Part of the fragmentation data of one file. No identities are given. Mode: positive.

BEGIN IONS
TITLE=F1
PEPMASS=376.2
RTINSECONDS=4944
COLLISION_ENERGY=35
331.9 100
375.9 38
332.9 37
366.9 37
358.6 35
357.7 31
264.6 28
330.9 23
247.0 23
304.1 20
348.0 18
322.0 17
364.4 17
363.6 15
353.0 15
359.2 15
362.2 14
349.8 14
318.1 13
320.9 12
249.0 12
351.0 11
367.8 11
287.7 11
258.1 11
373.9 10
348.9 10
304.9 10
322.9 10
372.5 10
307.1 9
320.0 9
302.1 9
339.0 9
370.0 8
286.8 8
END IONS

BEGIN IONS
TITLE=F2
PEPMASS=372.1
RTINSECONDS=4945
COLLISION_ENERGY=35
371.9 100
362.8 61
354.0 60
353.3 55
344.9 40
316.0 38
330.2 37
348.7 36
363.6 33
301.1 32
344.2 32
328.0 32
366.8 31
300.0 27
362.0 27
355.1 26
314.4 26
348.0 23
329.1 22
327.0 21
357.0 21
346.3 21
323.4 21
369.2 19
364.8 19
361.3 17
365.6 16
283.3 16
370.0 14
332.1 14
312.0 14
298.1 13
309.2 13
305.8 13
287.9 12
334.0 11
END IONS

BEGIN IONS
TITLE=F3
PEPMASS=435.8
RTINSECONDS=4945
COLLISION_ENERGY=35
418.4 100
345.8 99
376.5 46
417.3 40
392.1 37
363.7 36
391.1 33
393.2 30
419.3 28
426.4 27
424.0 27
435.8 25
379.8 24
411.1 24
427.4 24
322.3 23
353.7 23
191.0 22
366.0 20
278.8 20
378.2 18
358.4 18
308.5 17
365.0 17
394.3 16
409.0 16
314.2 16
325.0 15
362.5 15
372.2 15
331.9 15
397.8 14
371.0 14
349.2 13
347.4 13
304.0 13
END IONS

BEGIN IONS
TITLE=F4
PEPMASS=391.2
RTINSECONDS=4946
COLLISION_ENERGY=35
373.3 100
372.2 82
346.9 80
348.1 62
362.1 55
385.2 43
365.1 43
367.8 38
381.8 36
318.9 34
319.9 34
362.9 33
364.0 31
349.1 28
370.7 28
334.5 27
388.6 25
386.8 25
345.8 23
342.3 23
374.0 22
380.6 21
335.9 19
327.6 19
300.7 18
331.1 18
376.3 17
316.7 16
329.9 16
366.1 16
332.2 16
205.7 15
278.7 15
283.1 15
289.0 14
379.3 14
END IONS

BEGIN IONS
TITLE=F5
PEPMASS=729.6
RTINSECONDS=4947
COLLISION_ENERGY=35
717.8 100
622.1 71
711.8 58
684.1 41
710.9 38
610.7 36
561.0 34
288.2 30
359.4 25
528.4 25
622.9 24
684.9 19
603.6 17
646.3 17
585.3 16
636.5 15
553.9 15
547.1 14
482.3 14
529.5 13
521.2 13
468.5 12
356.3 12
581.5 11
496.4 11
712.7 11
589.6 11
339.3 9
321.4 9
551.5 9
713.8 9
716.2 8
664.5 8
671.5 8
642.2 8
685.8 8
END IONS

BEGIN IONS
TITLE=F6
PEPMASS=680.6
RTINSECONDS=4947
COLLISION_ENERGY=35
671.2 100
662.1 87
665.2 46
663.1 23
667.5 17
636.1 15
668.3 14
596.8 13
570.5 13
601.5 11
614.5 11
613.4 11
589.8 11
637.8 11
621.6 10
446.5 10
593.7 10
669.8 10
616.6 10
513.5 9
564.6 9
571.2 9
606.8 9
428.8 9
617.9 8
559.5 8
245.9 8
620.7 8
476.1 7
619.0 7
272.1 7
660.5 7
663.9 7
608.7 6
357.3 6
666.9 6
END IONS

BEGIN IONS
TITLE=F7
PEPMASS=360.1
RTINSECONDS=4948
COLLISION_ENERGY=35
359.8 100
351.2 66
342.1 61
315.9 52
337.8 45
316.9 43
333.8 28
301.8 28
357.3 26
336.8 21
319.9 21
348.4 20
333.0 20
356.7 20
332.1 19
272.0 17
319.2 17
343.3 17
350.0 16
355.5 16
354.8 16
270.1 15
339.4 15
287.1 14
301.0 14
234.1 13
318.1 12
321.5 12
287.9 12
294.7 12
289.7 11
288.8 11
303.3 11
340.3 10
346.0 10
232.5 10
END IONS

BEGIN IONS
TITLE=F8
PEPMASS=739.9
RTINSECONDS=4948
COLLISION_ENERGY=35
695.0 100
727.5 93
721.5 79
726.8 66
728.4 51
725.0 48
730.6 45
726.0 42
723.4 38
575.5 36
724.3 33
722.7 30
616.1 29
720.5 24
588.2 22
675.5 20
679.3 20
460.5 17
613.2 17
665.8 17
695.8 16
678.1 15
651.8 15
652.5 15
676.5 15
697.4 14
673.3 13
674.2 12
719.3 12
681.0 12
682.1 11
345.3 11
625.5 11
677.3 10
658.4 10
649.1 9
END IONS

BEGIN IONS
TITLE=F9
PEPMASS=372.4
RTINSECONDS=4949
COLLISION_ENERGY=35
362.9 100
360.5 72
329.0 66
343.9 60
357.2 55
345.0 53
328.1 52
354.2 48
327.0 45
363.7 44
301.3 42
315.9 41
362.1 35
352.5 34
365.5 34
355.1 34
347.7 32
300.1 32
346.9 32
348.8 31
313.9 29
317.0 29
330.9 27
312.0 27
353.5 25
346.0 24
356.0 24
246.0 24
366.6 24
349.8 24
364.6 24
323.4 23
299.0 22
310.1 21
302.3 20
358.4 20
END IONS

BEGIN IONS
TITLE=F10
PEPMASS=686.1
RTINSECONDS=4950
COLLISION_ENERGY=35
430.1 100
429.1 63
667.7 51
670.5 32
358.9 32
666.3 32
668.4 30
676.5 27
577.6 22
342.1 21
355.1 20
359.9 19
356.2 15
671.5 15
341.2 14
619.6 14
669.4 13
612.1 13
643.5 11
616.2 10
672.2 9
536.6 8
486.0 8
358.1 8
576.7 8
614.2 8
456.4 7
596.5 7
627.7 7
626.4 7
564.5 6
674.5 6
395.1 6
677.3 6
534.0 6
473.4 6
END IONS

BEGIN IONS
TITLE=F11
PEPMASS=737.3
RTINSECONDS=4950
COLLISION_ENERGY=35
719.4 100
727.7 35
575.5 29
671.4 28
721.9 25
720.7 23
718.2 20
722.8 20
723.6 20
725.3 20
692.8 18
724.7 17
659.6 16
653.6 15
693.7 14
675.4 13
694.3 11
646.8 11
677.4 11
576.5 11
613.5 10
726.7 10
460.4 9
674.4 8
676.4 8
673.3 8
643.4 7
629.5 7
695.2 7
614.7 7
667.8 7
591.4 7
577.5 7
668.8 7
485.0 7
662.6 7
END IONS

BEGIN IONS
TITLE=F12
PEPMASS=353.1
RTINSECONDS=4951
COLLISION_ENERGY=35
329.8 100
335.0 47
308.9 32
352.8 32
282.2 30
312.0 26
326.8 26
350.0 26
329.0 26
347.8 21
325.0 21
310.8 19
308.0 18
326.1 16
342.7 15
338.8 14
280.9 13
309.9 13
324.3 13
327.9 12
278.9 11
336.2 11
347.0 11
343.4 10
293.2 10
334.2 10
295.8 9
298.6 9
314.1 8
340.5 8
294.8 8
341.4 7
270.5 7
296.9 6
291.1 6
263.0 6
END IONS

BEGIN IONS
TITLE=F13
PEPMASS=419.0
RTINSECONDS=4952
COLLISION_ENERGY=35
400.3 100
401.3 80
376.1 74
227.1 58
374.3 37
191.1 36
377.4 33
409.5 33
346.3 32
418.9 29
375.1 27
402.2 24
390.7 23
216.0 22
209.1 22
359.1 21
361.2 21
354.8 18
395.7 18
330.0 17
344.2 16
410.6 16
347.8 15
358.3 14
403.7 14
415.0 14
233.1 14
360.1 13
382.1 13
190.4 13
357.6 12
394.6 12
172.9 12
291.2 11
404.6 11
230.2 11
END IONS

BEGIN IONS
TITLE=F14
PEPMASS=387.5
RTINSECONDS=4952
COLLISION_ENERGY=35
281.0 100
369.2 100
262.9 75
265.1 59
362.8 56
127.0 53
342.6 42
118.9 39
387.5 38
361.7 37
344.0 33
360.9 32
378.0 28
372.4 28
370.2 26
376.9 24
358.8 24
245.2 22
233.2 22
344.9 21
336.4 20
203.1 19
329.0 19
384.4 19
374.9 18
314.0 18
282.9 17
144.8 15
327.1 13
313.1 13
364.0 13
261.2 13
380.5 13
137.0 12
346.7 12
379.6 12
END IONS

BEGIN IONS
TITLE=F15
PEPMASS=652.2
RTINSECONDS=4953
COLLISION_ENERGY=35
446.5 100
559.5 74
633.4 68
375.4 46
316.1 35
634.4 34
643.0 33
429.4 28
357.3 24
465.4 23
246.2 21
544.4 20
526.3 20
640.7 19
642.4 16
542.9 15
608.8 14
631.4 13
636.8 13
639.9 11
531.1 11
578.1 11
577.4 10
201.0 9
423.3 9
580.5 9
583.2 8
401.3 8
607.8 8
585.0 8
363.4 7
494.5 7
576.2 7
424.4 6
579.0 6
508.2 6
END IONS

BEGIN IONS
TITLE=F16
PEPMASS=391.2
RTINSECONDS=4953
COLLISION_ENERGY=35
372.4 100
347.0 96
373.2 95
348.0 81
390.9 63
375.8 48
367.9 47
366.0 44
364.7 41
350.0 40
385.9 38
381.0 36
382.9 36
303.9 35
301.1 34
363.1 34
381.9 32
333.0 30
362.1 29
346.2 28
384.0 28
317.0 25
317.6 25
344.1 22
319.8 21
270.2 20
349.0 19
376.8 18
322.9 18
263.0 17
327.0 17
302.1 16
355.3 16
379.2 15
385.0 15
334.0 15
END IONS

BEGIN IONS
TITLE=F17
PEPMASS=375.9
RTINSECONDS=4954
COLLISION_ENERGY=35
331.9 100
357.3 100
330.9 75
375.8 73
367.2 62
347.0 55
358.1 51
317.2 36
349.7 35
348.9 35
366.3 35
364.0 33
332.8 28
373.4 26
314.4 26
363.3 25
350.9 25
318.0 25
364.8 23
359.1 21
257.0 20
313.1 20
264.6 20
304.0 19
287.0 18
334.0 18
284.8 17
266.8 17
303.4 17
237.2 17
315.1 17
247.1 16
305.0 16
174.7 15
361.5 14
297.9 14
END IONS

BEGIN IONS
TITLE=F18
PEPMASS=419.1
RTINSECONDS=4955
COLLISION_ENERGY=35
376.2 100
401.3 78
400.5 60
227.1 57
375.1 49
402.3 46
409.8 42
418.8 42
377.6 31
347.3 28
216.1 27
395.6 26
361.1 23
345.3 22
392.7 22
358.1 22
403.9 22
160.9 20
191.0 20
233.2 19
359.5 19
329.9 18
374.0 17
413.6 17
344.3 17
301.7 16
135.0 15
329.0 14
378.8 13
333.1 12
189.9 12
346.3 11
410.8 11
300.2 11
407.7 11
363.0 11
END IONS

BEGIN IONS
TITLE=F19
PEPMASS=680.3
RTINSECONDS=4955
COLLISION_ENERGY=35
664.6 100
670.8 74
661.7 52
662.5 33
668.9 17
667.2 13
663.3 11
660.8 11
635.8 9
606.9 8
618.4 7
375.4 7
588.0 7
246.2 6
671.6 6
616.2 6
620.5 6
520.9 6
555.5 5
551.0 5
541.1 5
466.1 5
597.7 5
446.3 5
617.4 4
567.5 4
638.7 4
559.2 4
672.7 4
571.5 4
221.0 4
509.0 4
494.9 4
615.5 4
609.4 3
636.7 3
END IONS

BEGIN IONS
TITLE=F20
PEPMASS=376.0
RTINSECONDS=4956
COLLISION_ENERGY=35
331.8 100
357.2 60
358.4 56
347.1 54
364.2 49
330.8 49
332.9 47
366.9 41
349.5 39
246.9 36
317.4 27
316.4 24
188.5 24
318.2 24
348.0 22
361.2 21
350.5 21
372.8 20
311.2 20
306.4 18
249.9 18
313.4 17
304.2 16
322.7 15
343.3 15
268.0 15
286.0 15
287.5 14
256.2 14
237.3 14
299.5 14
314.6 14
338.8 13
348.8 13
335.9 13
264.7 13
END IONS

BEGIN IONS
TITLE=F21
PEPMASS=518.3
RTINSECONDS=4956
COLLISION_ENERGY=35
500.3 100
499.6 79
503.2 66
501.5 49
502.3 47
453.5 46
512.0 37
509.4 33
446.7 32
506.4 30
455.1 29
427.6 26
476.7 25
474.6 24
445.9 23
443.9 22
475.3 22
491.8 20
397.9 19
456.5 18
492.8 18
352.9 18
482.4 18
390.8 17
424.4 16
322.6 15
436.5 15
462.9 15
461.8 14
465.3 14
351.2 14
518.2 13
398.7 12
429.3 12
288.4 12
483.5 11
END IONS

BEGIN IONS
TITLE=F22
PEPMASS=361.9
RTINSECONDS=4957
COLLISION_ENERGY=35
317.8 100
316.9 42
318.9 41
361.8 38
344.1 27
343.0 26
352.0 23
338.8 21
335.8 20
334.9 17
350.1 17
359.6 15
356.6 15
336.7 14
307.0 14
352.8 13
334.0 12
290.0 12
175.0 11
289.1 11
358.7 11
274.0 10
304.2 10
337.5 9
320.1 9
333.2 9
300.9 8
290.9 8
288.3 7
341.4 7
355.4 7
287.4 7
236.0 6
214.1 6
303.2 6
234.1 6
END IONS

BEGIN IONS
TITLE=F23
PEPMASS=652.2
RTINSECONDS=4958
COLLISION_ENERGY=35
446.3 100
559.5 70
375.3 42
316.1 42
544.3 38
246.2 28
429.3 27
357.3 27
401.3 20
201.0 19
631.4 19
633.3 17
643.0 16
542.8 16
634.1 11
636.6 10
526.4 8
465.4 8
411.2 6
634.7 6
572.9 5
641.2 5
498.3 4
586.4 4
609.2 4
516.4 4
571.4 4
480.4 4
508.3 4
642.4 4
522.8 3
638.8 3
228.5 3
409.2 3
607.1 3
534.1 3
END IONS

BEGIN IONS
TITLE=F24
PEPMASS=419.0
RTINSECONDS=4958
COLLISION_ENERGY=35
401.3 100
400.3 68
376.4 65
418.7 59
409.2 52
227.0 49
374.8 49
402.3 38
359.2 26
409.9 26
373.7 25
191.1 24
382.2 21
216.2 21
377.3 21
173.0 19
396.0 18
328.8 18
358.2 18
330.0 17
412.9 17
390.9 17
392.6 16
134.9 16
209.1 16
347.0 16
304.9 14
300.3 14
357.2 13
339.5 13
262.5 12
292.0 12
289.1 12
415.7 12
404.6 11
161.0 11
END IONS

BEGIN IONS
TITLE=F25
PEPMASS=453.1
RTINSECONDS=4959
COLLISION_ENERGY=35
409.1 100
363.9 89
453.0 88
435.2 85
443.0 67
381.5 40
443.8 40
410.2 37
393.1 34
425.8 32
434.2 31
388.8 29
426.8 28
439.1 26
411.0 24
444.7 24
395.3 23
386.9 22
393.9 21
424.4 21
380.7 17
390.9 17
396.5 17
362.9 17
364.9 16
412.4 15
429.5 14
285.4 14
437.7 14
375.0 13
379.0 13
441.6 12
367.0 11
383.1 11
408.0 11
229.0 11
END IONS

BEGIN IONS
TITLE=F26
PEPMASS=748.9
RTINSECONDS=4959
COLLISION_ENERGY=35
732.9 100
730.7 99
736.7 99
737.6 84
733.8 79
735.8 77
738.8 74
739.6 58
730.0 57
687.1 54
731.5 52
729.2 46
669.2 41
688.2 38
660.5 38
428.5 33
705.2 31
602.7 31
626.7 29
675.9 29
685.7 28
704.0 27
631.9 25
572.6 24
679.1 23
613.5 23
734.9 23
656.2 22
634.3 22
633.5 22
677.8 22
690.1 22
627.9 21
622.8 21
615.8 20
546.6 20
END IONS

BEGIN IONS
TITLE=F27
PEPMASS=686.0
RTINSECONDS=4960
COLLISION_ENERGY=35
430.1 100
429.0 55
668.2 55
676.0 41
667.3 40
673.6 33
358.6 24
342.1 23
671.3 22
676.9 22
670.2 21
360.0 13
341.1 12
672.0 11
621.9 11
575.4 11
356.1 11
642.5 10
613.8 10
355.1 10
620.9 9
325.1 9
593.2 8
668.9 8
570.0 8
611.6 8
326.4 7
423.6 7
644.5 7
508.3 7
532.7 6
615.2 6
571.7 6
628.4 6
604.5 6
562.2 5
END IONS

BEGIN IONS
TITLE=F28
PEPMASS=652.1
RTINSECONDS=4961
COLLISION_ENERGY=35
446.3 100
559.6 91
375.2 51
316.2 44
357.3 34
544.3 32
429.2 23
246.3 21
201.0 18
401.3 15
631.4 15
526.4 15
542.9 14
643.1 12
633.5 11
634.2 7
344.1 6
411.3 6
298.2 4
638.9 4
428.3 4
498.2 4
635.6 3
229.2 3
608.5 3
508.5 2
384.4 2
564.0 2
228.1 2
516.3 2
363.6 2
579.2 2
525.7 2
591.4 2
586.0 2
639.8 2
END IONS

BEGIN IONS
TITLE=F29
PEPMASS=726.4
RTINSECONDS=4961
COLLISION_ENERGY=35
714.0 100
575.3 51
712.9 48
717.1 46
633.8 40
684.4 34
710.0 27
460.6 27
708.4 25
707.4 25
711.5 22
715.4 22
615.9 21
665.0 20
682.3 20
710.8 18
613.5 16
717.8 16
467.5 15
645.9 14
600.7 12
581.2 12
658.0 11
666.0 11
468.5 11
647.6 11
705.6 11
661.4 11
484.8 11
683.4 10
662.4 10
485.5 10
551.9 10
656.9 10
663.8 9
563.2 8
END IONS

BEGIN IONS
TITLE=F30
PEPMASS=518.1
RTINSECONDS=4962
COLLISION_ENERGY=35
499.4 100
500.4 81
503.2 54
498.3 34
473.4 28
508.3 26
461.6 25
458.3 24
453.4 24
460.6 24
509.4 23
518.2 21
501.4 19
459.5 18
439.4 18
405.8 18
424.2 18
446.9 16
505.5 16
454.4 15
447.5 15
474.5 14
503.9 13
354.8 12
428.7 12
356.2 12
492.7 11
390.4 11
476.2 11
490.1 10
446.0 10
381.6 10
422.4 9
480.6 9
491.7 9
309.0 9
END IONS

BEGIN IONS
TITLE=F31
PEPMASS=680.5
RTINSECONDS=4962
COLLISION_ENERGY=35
670.9 100
662.2 71
671.6 24
665.1 17
668.5 17
663.2 9
446.2 8
666.8 8
613.9 7
669.5 6
607.1 6
560.4 6
570.9 6
612.0 6
598.1 6
357.2 6
522.6 5
635.4 5
614.7 5
600.6 5
559.5 5
568.0 5
621.7 4
606.3 4
637.5 4
429.4 4
544.4 4
573.6 4
590.4 4
316.0 4
672.5 4
499.9 3
610.5 3
440.0 3
586.8 3
667.8 3
END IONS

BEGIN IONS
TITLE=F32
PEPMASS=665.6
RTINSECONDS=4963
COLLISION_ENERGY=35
647.8 100
559.6 91
446.5 79
653.1 78
456.1 62
343.3 59
654.2 54
375.5 50
228.1 48
656.3 42
650.3 41
200.0 31
646.8 28
652.0 28
246.1 27
648.7 26
526.4 26
571.2 23
211.0 20
357.4 20
621.3 19
601.8 17
591.2 17
600.4 14
510.0 14
605.6 14
607.9 13
556.6 11
623.2 11
553.2 10
657.1 10
546.3 10
579.3 10
554.2 10
596.5 10
517.3 10
END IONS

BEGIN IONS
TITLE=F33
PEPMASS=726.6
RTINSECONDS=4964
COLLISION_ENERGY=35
575.5 100
633.9 66
717.2 56
713.2 56
682.6 44
714.0 41
712.5 36
615.9 34
460.4 28
683.8 28
709.3 25
714.9 21
468.3 21
485.4 20
467.4 19
353.4 19
596.8 18
660.8 17
708.5 17
706.3 16
613.0 16
711.3 16
450.4 16
665.9 16
662.1 15
707.6 15
654.1 14
668.5 13
646.1 13
710.5 12
593.7 12
610.4 11
715.8 10
588.4 10
640.7 10
345.2 10
END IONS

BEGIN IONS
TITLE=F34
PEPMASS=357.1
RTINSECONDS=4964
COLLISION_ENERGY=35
356.8 100
339.1 66
287.0 39
312.9 36
348.0 35
346.9 30
334.8 24
338.1 24
313.8 23
316.8 23
329.1 22
331.9 22
330.2 19
299.0 16
354.2 16
146.8 15
284.9 15
333.9 14
312.0 14
286.0 14
291.1 13
229.9 13
314.9 13
340.2 13
351.5 11
293.2 11
352.3 11
296.4 11
282.2 10
281.0 10
303.0 10
350.0 10
301.1 10
266.9 10
249.0 9
353.3 9
END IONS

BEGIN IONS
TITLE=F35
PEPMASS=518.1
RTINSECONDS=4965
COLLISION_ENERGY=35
500.3 100
499.4 99
503.4 53
461.3 51
454.0 46
509.3 46
432.9 45
447.5 41
445.7 41
475.8 37
501.2 32
512.0 28
491.8 27
394.2 24
505.9 24
502.2 23
460.1 23
477.0 20
282.2 20
516.0 20
428.1 20
474.8 19
517.9 17
507.9 17
477.8 17
440.2 17
329.2 16
448.7 15
473.1 14
489.9 14
436.3 14
376.2 14
233.0 13
456.4 13
412.0 13
457.2 12
END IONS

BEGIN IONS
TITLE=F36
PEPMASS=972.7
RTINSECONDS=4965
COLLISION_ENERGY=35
898.7 100
890.7 99
954.6 73
898.0 63
664.4 55
878.6 52
896.5 52
887.0 50
955.6 48
779.4 40
890.0 39
881.0 35
953.9 34
910.3 34
665.4 32
780.5 30
960.4 29
741.5 29
928.7 28
961.2 27
551.3 27
861.7 26
850.7 22
879.6 22
784.2 20
839.6 18
899.5 17
770.6 17
774.8 16
860.9 15
835.5 15
748.6 15
848.2 15
884.4 14
956.8 14
533.7 13
END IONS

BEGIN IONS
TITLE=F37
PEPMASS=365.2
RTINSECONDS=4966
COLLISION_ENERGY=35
320.9 100
347.1 74
321.9 63
320.0 59
364.9 52
307.1 33
346.3 32
337.1 32
294.8 32
292.9 31
350.2 30
355.7 29
341.8 28
276.9 28
356.6 23
323.9 23
339.0 21
308.1 19
309.0 18
323.0 18
362.4 18
354.8 18
291.0 18
310.1 18
330.8 17
358.0 16
293.8 14
283.1 14
338.3 14
277.6 14
253.0 14
360.8 14
340.7 14
304.0 12
327.2 12
279.0 11
END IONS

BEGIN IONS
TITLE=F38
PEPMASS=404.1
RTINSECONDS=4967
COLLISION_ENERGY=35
403.9 100
386.3 80
394.9 79
331.9 79
385.3 72
361.1 62
359.7 56
377.8 52
395.6 29
288.4 27
393.8 26
339.5 25
360.3 24
387.6 24
397.8 24
377.0 23
378.9 21
368.1 20
346.8 20
313.4 20
380.9 19
380.1 19
398.8 18
383.5 18
376.1 17
389.5 16
364.2 16
344.2 16
233.9 14
391.6 14
336.6 14
343.1 13
333.2 13
324.0 13
259.1 12
352.0 12
END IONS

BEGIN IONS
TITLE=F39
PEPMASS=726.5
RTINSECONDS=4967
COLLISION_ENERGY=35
575.6 100
714.0 82
713.0 78
633.8 72
682.3 66
467.6 61
710.6 60
714.8 48
708.1 41
683.4 37
485.3 37
715.7 35
717.1 35
707.3 34
663.4 33
616.1 29
711.3 29
662.2 28
353.2 28
460.4 27
613.6 26
600.9 25
665.8 24
445.9 23
586.9 19
613.0 19
717.7 19
574.9 18
566.4 16
639.7 16
667.7 16
609.1 15
655.9 15
664.7 15
681.3 15
450.3 15
END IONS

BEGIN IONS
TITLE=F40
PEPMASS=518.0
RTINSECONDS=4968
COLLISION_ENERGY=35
500.0 100
473.9 29
503.3 27
509.1 26
507.4 21
456.9 20
454.0 20
501.5 16
447.8 15
517.8 14
457.7 13
445.8 13
504.2 12
461.6 11
502.6 9
506.0 9
401.1 9
476.4 9
443.3 9
449.2 8
462.8 8
433.3 7
394.0 7
482.0 7
494.7 7
506.7 7
438.3 7
490.9 7
404.1 6
389.9 6
397.1 6
327.1 6
440.3 6
444.3 6
432.6 6
458.3 5
END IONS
